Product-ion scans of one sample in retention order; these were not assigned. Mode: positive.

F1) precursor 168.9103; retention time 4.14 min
strong (>30%): 134.957
medium (5-30%): 99.011 105.982 114.988 134.920 135.959 136.953 149.943 150.952 152.968

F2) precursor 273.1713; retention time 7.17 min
strong (>30%): 118.926 133.950 135.928 195.951 273.171
medium (5-30%): 117.919 151.001 161.956 165.941 194.993

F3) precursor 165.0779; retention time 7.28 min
strong (>30%): 105.982 114.988 134.921 134.958
medium (5-30%): 116.910 123.993 132.962 149.945 150.954 152.932

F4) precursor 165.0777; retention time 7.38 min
strong (>30%): 105.982 114.987 134.922 134.958
medium (5-30%): 116.911 123.993 132.962 136.920 149.946 150.952

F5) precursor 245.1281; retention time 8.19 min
strong (>30%): 168.920
medium (5-30%): 120.081 123.006 153.896 154.073 166.922 166.997 171.905 186.929
weak (<5%): 169.919

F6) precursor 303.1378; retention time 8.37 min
strong (>30%): 161.945 223.947
medium (5-30%): 116.911 118.927 133.950 146.999 151.962 178.948 179.955 225.942

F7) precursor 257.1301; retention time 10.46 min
strong (>30%): 134.957 178.948
medium (5-30%): 135.959 152.968 160.954 162.949 170.948 179.965

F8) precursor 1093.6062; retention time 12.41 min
strong (>30%): 1093.601
medium (5-30%): 769.499 770.489 931.537

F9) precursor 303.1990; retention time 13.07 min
strong (>30%): 161.945 223.946
medium (5-30%): 116.909 118.925 133.950 146.996 165.007 178.948 224.948 225.941

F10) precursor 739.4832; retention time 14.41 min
strong (>30%): 739.478
medium (5-30%): 117.092 175.134 177.115 409.164 410.172 577.431 578.417
weak (<5%): 133.084

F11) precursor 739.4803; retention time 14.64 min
strong (>30%): 739.482
medium (5-30%): 133.088 155.098 175.138 177.114 577.428 578.423 737.386
weak (<5%): 199.130 221.139

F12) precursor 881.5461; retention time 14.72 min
strong (>30%): 881.544
medium (5-30%): 719.498 879.520

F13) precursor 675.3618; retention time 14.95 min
strong (>30%): 675.365
medium (5-30%): 117.092 133.086 177.111
weak (<5%): 111.118 175.134 199.126

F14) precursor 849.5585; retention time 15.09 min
strong (>30%): 849.558
medium (5-30%): 177.116 687.499 688.505 847.462 847.531
weak (<5%): 188.104

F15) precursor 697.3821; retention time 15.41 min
strong (>30%): 697.384
medium (5-30%): 102.069 117.093 133.087 155.102 177.114 409.179
weak (<5%): 166.092 175.096 221.140

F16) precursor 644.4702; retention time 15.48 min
strong (>30%): 258.282
medium (5-30%): 117.092 133.088 177.115 259.286
weak (<5%): 102.069 124.081 166.093 175.133

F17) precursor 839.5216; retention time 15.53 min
strong (>30%): 839.519
medium (5-30%): 117.092 133.086 837.500
weak (<5%): 479.342

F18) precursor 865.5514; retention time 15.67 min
strong (>30%): 865.550
medium (5-30%): 117.092 133.089 177.112 703.497 704.512
weak (<5%): 102.069

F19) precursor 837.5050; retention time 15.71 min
strong (>30%): 837.507
medium (5-30%): 117.092 133.090 155.100 175.138 177.115 188.105 210.119 835.483 835.615

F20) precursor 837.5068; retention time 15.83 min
strong (>30%): 837.505
medium (5-30%): 117.093 133.086 155.100 175.134 177.114 188.107 516.433 835.492 835.619

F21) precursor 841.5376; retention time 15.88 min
strong (>30%): 516.430 841.536
medium (5-30%): 498.420 499.422 517.434 839.524
weak (<5%): 133.088 144.078 233.178 518.438

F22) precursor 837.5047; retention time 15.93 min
strong (>30%): 837.506
medium (5-30%): 115.079 117.091 175.132 177.114 221.142 498.421 516.433 835.487 835.615

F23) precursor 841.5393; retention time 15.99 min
strong (>30%): 841.539
medium (5-30%): 117.092 133.088 498.421 516.433 517.437 839.518
weak (<5%): 175.136 177.111 499.433

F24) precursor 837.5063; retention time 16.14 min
strong (>30%): 835.493 837.505
medium (5-30%): 117.093 124.082 133.086 175.135 177.115 188.108 221.139 835.626

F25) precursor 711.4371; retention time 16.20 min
strong (>30%): 711.437
medium (5-30%): 117.092 133.087 177.114
weak (<5%): 102.069 144.080 146.095 175.133 221.144 709.414

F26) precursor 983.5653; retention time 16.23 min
strong (>30%): 983.568
medium (5-30%): 981.543
weak (<5%): 133.089

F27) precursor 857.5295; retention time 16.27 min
strong (>30%): 857.531
medium (5-30%): 117.093 133.088 175.135 177.117 188.107 199.128 855.510 855.576

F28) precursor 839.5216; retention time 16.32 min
strong (>30%): 839.519
medium (5-30%): 133.087 837.509
weak (<5%): 117.092 124.080 144.079 177.114 199.127 837.249 837.575

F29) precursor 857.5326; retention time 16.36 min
strong (>30%): 857.531
medium (5-30%): 117.093 133.087 177.114 221.139 755.424 855.504
weak (<5%): 166.091 175.136 188.104

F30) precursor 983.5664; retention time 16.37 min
strong (>30%): 983.565
medium (5-30%): 117.092 221.137 981.546
weak (<5%): 229.143

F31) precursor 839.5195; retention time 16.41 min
strong (>30%): 839.522
medium (5-30%): 133.086 177.114 837.504
weak (<5%): 117.093 155.101 175.135 188.106 837.583 837.926

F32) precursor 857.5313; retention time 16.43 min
strong (>30%): 857.532
medium (5-30%): 117.094 133.086 175.133 177.114 188.105 755.430 855.510
weak (<5%): 124.082 199.126

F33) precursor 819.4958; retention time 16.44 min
strong (>30%): 819.496
medium (5-30%): 117.093 133.087 175.136 177.114 817.476
weak (<5%): 124.082 155.100 184.074 243.157

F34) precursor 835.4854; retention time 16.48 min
strong (>30%): 835.489
medium (5-30%): 117.092 133.087 175.135 177.117 199.129 221.141 233.177 251.186 833.471

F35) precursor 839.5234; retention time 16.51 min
strong (>30%): 839.520
medium (5-30%): 133.087 837.505
weak (<5%): 117.092 155.098 175.134 177.111 188.104 199.128 221.140

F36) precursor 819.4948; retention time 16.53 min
strong (>30%): 819.493
medium (5-30%): 117.091 124.080 133.086 175.134 177.113 199.126 221.140 817.470
weak (<5%): 155.102

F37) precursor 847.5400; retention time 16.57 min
strong (>30%): 847.542
medium (5-30%): 117.093 124.082 133.087 168.107 175.136 177.114 233.177 685.485 686.490

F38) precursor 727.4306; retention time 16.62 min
strong (>30%): 727.431
medium (5-30%): 117.093 124.082 133.088 155.100 175.133 177.113
weak (<5%): 146.096 199.127 500.225

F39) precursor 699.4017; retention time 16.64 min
strong (>30%): 133.087 699.403
medium (5-30%): 117.093 124.082 155.101 175.134 177.113 527.285 528.291 697.381

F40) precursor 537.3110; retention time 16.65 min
strong (>30%): 537.310
medium (5-30%): 133.089 147.114 155.107 165.128 229.146 273.147 365.204 519.307 535.332

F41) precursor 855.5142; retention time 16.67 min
strong (>30%): 855.515
medium (5-30%): 117.092 133.086 177.113 188.106 853.493
weak (<5%): 175.134 199.126 753.408 853.585

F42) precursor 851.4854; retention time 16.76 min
strong (>30%): 851.486
medium (5-30%): 117.092 133.086 177.117 749.381 849.560
weak (<5%): 168.108 221.145 687.497 849.460

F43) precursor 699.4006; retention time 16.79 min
strong (>30%): 117.092 133.087 527.287 699.399
medium (5-30%): 124.082 155.101 177.114 528.291 597.290 697.385

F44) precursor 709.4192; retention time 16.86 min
strong (>30%): 709.421
medium (5-30%): 102.069 117.092 133.087 177.113
weak (<5%): 124.082 155.101 199.129 221.143 707.406

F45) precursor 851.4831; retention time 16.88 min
strong (>30%): 851.480
medium (5-30%): 117.092 133.087 177.113 221.142 749.378 849.467 849.826
weak (<5%): 175.135 750.385

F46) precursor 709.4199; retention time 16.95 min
strong (>30%): 709.420
medium (5-30%): 102.069 117.092 133.087 155.101 175.134 177.114
weak (<5%): 124.082 146.095 221.139

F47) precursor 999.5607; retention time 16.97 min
strong (>30%): 999.557
medium (5-30%): 897.459
weak (<5%): 133.089 177.112 210.119 221.141 898.442 997.551

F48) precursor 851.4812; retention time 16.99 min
strong (>30%): 851.481
medium (5-30%): 117.093 124.082 133.088 177.115 210.118 221.139 749.379 849.480 849.818

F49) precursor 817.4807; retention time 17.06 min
strong (>30%): 817.478
medium (5-30%): 117.092 133.088 155.100 177.115 188.106 221.140
weak (<5%): 102.067 175.138 815.458

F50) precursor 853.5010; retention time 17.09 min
strong (>30%): 853.496
medium (5-30%): 117.092 133.087 155.101 175.134 177.114 749.367 751.395 851.480 851.923

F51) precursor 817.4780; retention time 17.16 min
strong (>30%): 817.479
medium (5-30%): 117.092 124.082 133.087 155.101 175.136 177.115 188.104 199.126 815.478

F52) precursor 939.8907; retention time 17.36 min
strong (>30%): 314.175 379.214 427.260 934.491
medium (5-30%): 315.179 399.264 478.288 549.319 620.359 935.506

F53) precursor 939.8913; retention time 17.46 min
strong (>30%): 314.174 379.215 427.259 934.497
medium (5-30%): 133.087 215.105 315.179 399.267 620.356 935.504

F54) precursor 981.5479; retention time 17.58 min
strong (>30%): 981.547
medium (5-30%): 133.089 177.113 881.458 895.475 963.541 964.540
weak (<5%): 840.465 855.455 979.524

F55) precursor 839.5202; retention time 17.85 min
strong (>30%): 839.522
medium (5-30%): 117.093 133.087 175.133 177.114 188.105 199.127 837.503 837.585 837.928

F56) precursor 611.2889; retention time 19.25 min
strong (>30%): 117.092 133.087 611.293
medium (5-30%): 102.069 124.082 146.094 155.100 175.135 177.114 609.276

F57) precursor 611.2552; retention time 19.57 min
strong (>30%): 611.257
medium (5-30%): 102.069 117.092 124.082 133.088 146.095 155.101 166.093 175.134 177.114

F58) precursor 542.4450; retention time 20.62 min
strong (>30%): 160.062
medium (5-30%): 114.056 142.051 161.066 542.447
weak (<5%): 524.438

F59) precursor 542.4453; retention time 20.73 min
strong (>30%): 160.062
medium (5-30%): 114.056 142.051 161.066 542.447
weak (<5%): 524.436

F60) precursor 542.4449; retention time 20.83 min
strong (>30%): 160.062
medium (5-30%): 114.056 142.051 161.065 542.447
weak (<5%): 524.437

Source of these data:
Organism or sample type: Nostoc calcicola
MS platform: impact
This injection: fraction: BB4
Dataset: Fractionation of strain 142 and 5
